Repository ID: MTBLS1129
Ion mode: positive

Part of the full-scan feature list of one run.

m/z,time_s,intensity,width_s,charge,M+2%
125.987,480,2.8e4,1,-,-
758.567,481,1.3e5,51,1,-
760.586,481,7.0e5,49,1,7
675.542,481,1.6e5,10,1,6
697.526,481,1.5e5,13,1,6
786.600,481,1.4e5,48,1,13
520.374,481,7.7e4,4,1,4
488.358,481,3.6e4,77,1,5
732.554,481,4.3e4,50,1,25
406.329,482,1.3e5,6,1,3
338.342,482,8.6e4,6,1,-
538.423,483,3.9e4,4,1,-
198.185,485,6.6e4,113,1,-
748.526,486,2.8e4,30,-,-
546.392,487,2.7e4,4,1,6
701.559,488,7.9e4,12,1,-
804.549,489,4.7e4,3,1,-
850.552,489,4.6e4,3,1,9
493.312,489,4.3e4,63,-,-
768.579,489,4.1e4,3,1,-
727.565,489,3.2e4,8,-,-
581.366,489,3.0e4,14,1,-
782.565,489,1.3e6,4,1,11
808.582,489,3.0e5,3,1,16
780.551,489,2.6e5,3,1,-
723.539,489,1.8e5,4,1,-
806.566,489,1.3e5,16,1,-
828.550,489,1.2e5,3,1,15
754.534,489,9.3e4,3,1,-
756.550,489,5.2e4,15,1,-
782.851,489,5.1e4,3,1,-
778.534,489,3.9e4,3,1,-
449.287,489,3.8e4,76,1,-
537.339,489,3.5e4,32,1,6
196.171,492,2.1e5,86,-,-
310.309,493,4.0e4,3,1,-
284.295,493,3.1e4,4,1,-
473.300,494,3.0e4,3,1,4
708.507,508,3.0e4,11,1,-
663.453,508,3.0e4,6,-,-
644.508,510,2.8e4,4,1,-
304.303,510,3.6e4,3,-,-
605.440,511,3.2e4,4,1,-
600.482,511,2.9e4,4,1,7
561.412,511,4.0e4,4,1,5
517.386,511,2.8e4,4,1,5
391.283,515,7.2e4,4,1,7
413.266,516,5.0e5,3,1,2
804.550,519,6.9e4,18,1,-
338.342,525,3.1e5,3,1,2
758.568,543,4.3e4,21,1,-
553.392,573,2.9e5,3,1,7
531.409,573,1.4e5,3,1,8
304.303,600,4.1e4,2,-,-
430.378,613,3.4e4,4,1,3
429.373,613,7.0e4,4,-,-
102.128,634,6.0e4,6,1,-
144.984,635,2.0e6,2,1,46
103.956,635,1.1e6,2,1,41
493.312,635,8.3e4,3,1,3
537.341,635,8.3e4,3,1,4
581.367,635,7.1e4,2,1,4
449.289,635,6.9e4,3,1,3
405.261,635,4.7e4,3,1,-
413.266,635,4.4e4,2,1,-
625.390,635,4.4e4,2,1,-
147.104,635,3.9e4,2,-,-
118.124,635,3.2e4,6,-,-
124.088,635,3.1e5,6,-,-
226.952,635,4.6e4,3,-,-
850.552,636,4.1e5,1,1,11
848.542,636,2.2e5,2,-,-
876.569,636,1.4e5,1,1,27
900.569,636,9.8e4,1,-,-
828.549,636,8.0e4,2,1,-
854.566,636,6.1e4,2,1,23
349.184,636,5.3e4,2,1,-
874.553,636,4.8e4,1,-,-
666.483,636,4.2e4,1,1,-
872.540,636,3.6e4,3,-,-
305.158,636,3.3e4,2,-,-
782.565,636,2.3e6,2,1,-
725.554,636,1.7e6,1,1,8
808.582,636,9.7e5,2,1,-
780.551,636,9.6e5,2,1,-
832.578,636,5.5e5,2,1,21
806.564,636,4.4e5,2,1,-
139.989,636,3.0e5,4,-,-
804.549,636,2.0e5,2,1,-
756.552,636,1.6e5,2,-,-
798.541,636,1.6e5,1,-,-
766.566,636,1.3e5,2,-,-
141.984,636,1.2e5,2,-,-
782.851,636,8.3e4,1,-,-
754.537,636,7.9e4,2,1,-
768.575,636,6.6e4,2,-,-
282.907,636,6.1e4,1,-,-
822.528,636,3.5e4,2,-,-
816.586,636,3.3e4,2,1,43
773.525,636,3.0e4,1,-,-
810.596,636,1.1e6,2,1,13
214.918,636,2.4e5,2,-,-
255.945,636,1.1e5,2,-,-
830.565,636,5.7e4,2,1,-
758.849,636,5.3e4,2,-,-
239.966,636,5.1e4,2,-,-
344.876,636,4.2e4,1,-,-
836.612,636,4.0e4,2,1,-
774.538,636,3.6e4,2,-,-
232.927,636,3.4e4,2,-,-
844.531,636,3.4e4,2,1,-
474.833,636,3.0e4,1,-,-
760.586,636,4.7e6,2,1,6
703.576,636,2.9e6,2,1,9
758.567,636,2.2e6,2,1,-
786.600,636,1.5e6,2,1,22
784.580,636,8.0e5,2,1,-
371.266,636,3.5e5,2,2,-
750.541,636,3.5e5,2,1,20
734.566,636,2.4e5,2,1,-
399.769,636,2.3e5,2,2,-
724.524,636,2.1e5,2,-,-
744.578,636,2.0e5,2,-,-
478.330,636,1.9e5,2,1,3
760.863,636,1.7e5,2,1,-
732.553,636,1.3e5,2,1,-
703.844,636,1.1e5,2,-,-
398.762,636,1.1e5,2,2,-
746.594,636,1.0e5,2,1,-
412.776,636,7.8e4,2,2,-
745.590,636,7.0e4,2,-,-
504.344,636,6.9e4,2,1,-
184.073,636,6.1e4,2,-,-
394.749,636,5.8e4,2,2,-
813.679,636,5.6e4,2,-,-
424.777,636,5.3e4,2,2,-
700.528,636,5.2e4,2,1,-
770.607,636,5.1e4,2,1,-
776.555,636,5.0e4,2,1,69
506.359,636,4.3e4,2,1,-
411.769,636,4.3e4,2,2,-
391.774,636,4.2e4,2,2,-
689.558,636,4.0e4,2,1,-
381.741,636,4.0e4,2,2,-
742.532,636,3.6e4,2,1,-
751.048,636,3.6e4,1,1,-
343.287,636,3.3e4,2,2,-
362.258,636,3.1e4,2,2,-
814.634,636,2.7e4,2,-,-
603.533,637,4.5e4,2,1,22
502.296,637,2.8e4,2,1,-
271.916,637,8.2e4,9,-,-
230.889,637,7.3e4,6,-,-
379.251,637,2.9e4,2,2,-
98.962,637,4.2e4,4,-,-
287.888,637,4.2e4,4,-,-
165.989,637,3.4e4,2,-,-
163.990,637,3.1e4,3,-,-
137.988,638,1.4e5,4,-,-
96.962,638,7.1e4,5,-,-
241.884,638,3.1e4,3,-,-
172.957,638,6.6e4,3,-,-
230.141,638,4.3e4,3,-,-
131.931,638,3.4e4,3,-,-
124.088,639,5.1e4,6,-,-
142.977,639,2.8e4,10,-,-
113.964,639,4.1e5,26,1,3
128.952,639,2.3e5,28,1,-
169.977,639,4.3e4,18,-,-
89.508,639,6.0e4,8,-,-
230.893,640,4.1e4,4,-,-
158.963,641,7.4e4,13,-,-
130.967,642,2.1e5,13,-,-
219.899,642,3.0e4,10,-,-
260.925,642,2.8e4,10,-,-
125.987,643,2.2e5,19,-,-
97.992,643,6.6e4,16,-,-
154.992,656,1.0e5,36,-,-
214.920,660,8.8e5,1,1,-
84.960,660,7.9e5,1,-,-
298.045,660,7.0e4,1,-,-
279.097,660,4.7e4,2,1,-
141.960,660,2.4e5,37,1,-
182.985,660,4.4e4,35,-,-
200.995,660,2.8e4,27,-,-
159.970,666,1.1e5,44,-,-
214.920,690,8.8e5,1,-,-
84.960,690,8.2e5,1,-,-
344.879,690,1.6e5,1,-,-
238.887,690,9.5e4,2,-,-
236.073,691,3.0e4,4,-,-
273.955,703,2.7e4,15,-,-
